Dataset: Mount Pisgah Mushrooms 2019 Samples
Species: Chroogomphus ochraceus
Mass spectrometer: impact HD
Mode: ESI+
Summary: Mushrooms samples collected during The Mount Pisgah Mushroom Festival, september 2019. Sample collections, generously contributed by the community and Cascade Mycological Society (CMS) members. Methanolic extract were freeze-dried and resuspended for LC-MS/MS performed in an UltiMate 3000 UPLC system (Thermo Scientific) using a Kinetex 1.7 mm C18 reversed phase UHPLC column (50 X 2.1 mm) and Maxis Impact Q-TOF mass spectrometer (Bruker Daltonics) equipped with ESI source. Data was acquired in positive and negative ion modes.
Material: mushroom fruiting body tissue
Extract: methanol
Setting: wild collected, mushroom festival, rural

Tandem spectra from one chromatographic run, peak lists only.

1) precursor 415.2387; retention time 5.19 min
{"mass": [95.0561, 107.0570, 178.0282, 222.0580, 224.0371, 353.2346, 354.2375, 355.2139, 356.2177, 371.2457, 415.2385], "h": [2, 2, 2, 9, 3, 11, 2, 48, 11, 3, 100]}

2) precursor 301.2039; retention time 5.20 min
{"mass": [81.0362, 91.0240, 95.0555, 105.0403, 109.0725, 119.0580, 121.0746, 123.0896, 131.0583, 133.0749, 145.0771, 147.0931, 157.0767, 159.0955, 171.0911, 185.1113, 187.1283, 197.1128, 199.1285, 201.1426, 213.1453, 240.1706, 255.1953, 257.2108, 285.2090, 294.0127, 299.1871, 301.2049], "h": [11, 13, 15, 10, 22, 17, 22, 100, 13, 31, 25, 22, 17, 15, 13, 11, 10, 17, 19, 18, 11, 10, 61, 11, 41, 11, 11, 32]}

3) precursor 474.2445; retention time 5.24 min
{"mass": [107.0569, 135.0916, 150.0305, 153.0180, 174.0332, 178.0286, 179.0315, 180.0448, 196.0407, 218.0272, 220.0424, 224.0379, 225.0404, 264.0353, 281.0640, 282.0474], "h": [5, 5, 7, 4, 6, 62, 7, 4, 9, 11, 16, 100, 12, 13, 4, 21]}

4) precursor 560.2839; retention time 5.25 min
{"mass": [105.0409, 133.0754, 206.0621, 252.0709, 253.0746, 366.9969], "h": [6, 6, 26, 100, 16, 12]}

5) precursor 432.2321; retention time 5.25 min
{"mass": [81.0371, 95.0547, 107.0564, 133.0771, 135.0909, 164.0116, 166.0270, 176.0120, 178.0289, 194.0254, 210.0203, 222.0229, 240.0337, 241.0370, 337.2623, 373.1896, 374.1944, 385.2650, 386.2689, 429.2602, 430.2549], "h": [5, 5, 6, 5, 7, 17, 8, 9, 11, 19, 9, 10, 83, 9, 7, 100, 20, 6, 5, 5, 6]}

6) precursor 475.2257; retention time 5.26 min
{"mass": [133.0752, 135.0910, 178.0287, 220.0426, 224.0377, 264.0352, 282.0470, 355.1779, 415.2017, 416.2055, 475.2252], "h": [2, 3, 5, 3, 9, 3, 3, 6, 58, 14, 100]}

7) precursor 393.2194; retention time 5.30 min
{"mass": [91.0244, 93.0384, 95.0550, 105.0409, 107.0578, 119.0580, 121.0739, 123.0171, 131.0585, 133.0747, 135.0930, 143.0590, 145.0764, 146.0816, 147.0939, 157.0783, 159.0938, 171.0959, 173.1110, 181.0811, 199.1285, 201.1443, 202.1453, 203.1594, 213.1441, 223.1296, 227.0913, 241.1420], "h": [13, 23, 14, 52, 37, 39, 33, 11, 29, 51, 18, 12, 69, 16, 34, 27, 69, 24, 31, 13, 18, 100, 16, 14, 43, 28, 26, 26]}

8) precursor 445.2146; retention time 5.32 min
{"mass": [164.0117, 182.0260, 192.0087, 210.0210, 211.0238, 254.0505, 255.0523, 385.1903, 386.1957, 445.2153], "h": [42, 7, 5, 100, 9, 89, 7, 13, 4, 28]}

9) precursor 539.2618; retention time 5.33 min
{"mass": [86.0279, 93.0390, 107.0572, 109.0719, 119.0581, 121.0744, 130.0236, 135.0915, 147.0923, 149.1085, 154.0262, 176.0493, 201.1447, 203.1607, 218.0262, 220.0425, 222.0596, 236.0386, 237.0704, 246.0235, 247.0079, 257.2118, 264.0361, 265.0387, 266.0480, 281.0632, 282.0663, 283.0727], "h": [5, 6, 7, 5, 5, 5, 15, 11, 8, 8, 5, 14, 7, 7, 13, 45, 16, 6, 8, 10, 7, 9, 60, 13, 8, 100, 17, 5]}

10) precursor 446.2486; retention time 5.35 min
{"mass": [164.0116, 165.0153, 182.0240, 192.0090, 210.0212, 211.0245, 254.0506, 255.0539], "h": [53, 6, 7, 7, 100, 11, 68, 9]}

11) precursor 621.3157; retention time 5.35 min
{"mass": [192.0449, 236.0383, 259.0544, 260.0580, 302.9994, 319.2119, 325.2023, 331.9427, 341.2346, 393.9647, 455.9828, 475.9865, 477.9848, 517.3014, 518.3040, 540.0044, 541.0056, 558.0138, 577.3233, 578.3270], "h": [6, 7, 100, 14, 15, 7, 9, 4, 6, 6, 6, 4, 9, 13, 4, 28, 4, 9, 36, 15]}

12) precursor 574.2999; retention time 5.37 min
{"mass": [133.0753, 220.0790, 266.0877, 267.0911], "h": [4, 23, 100, 16]}
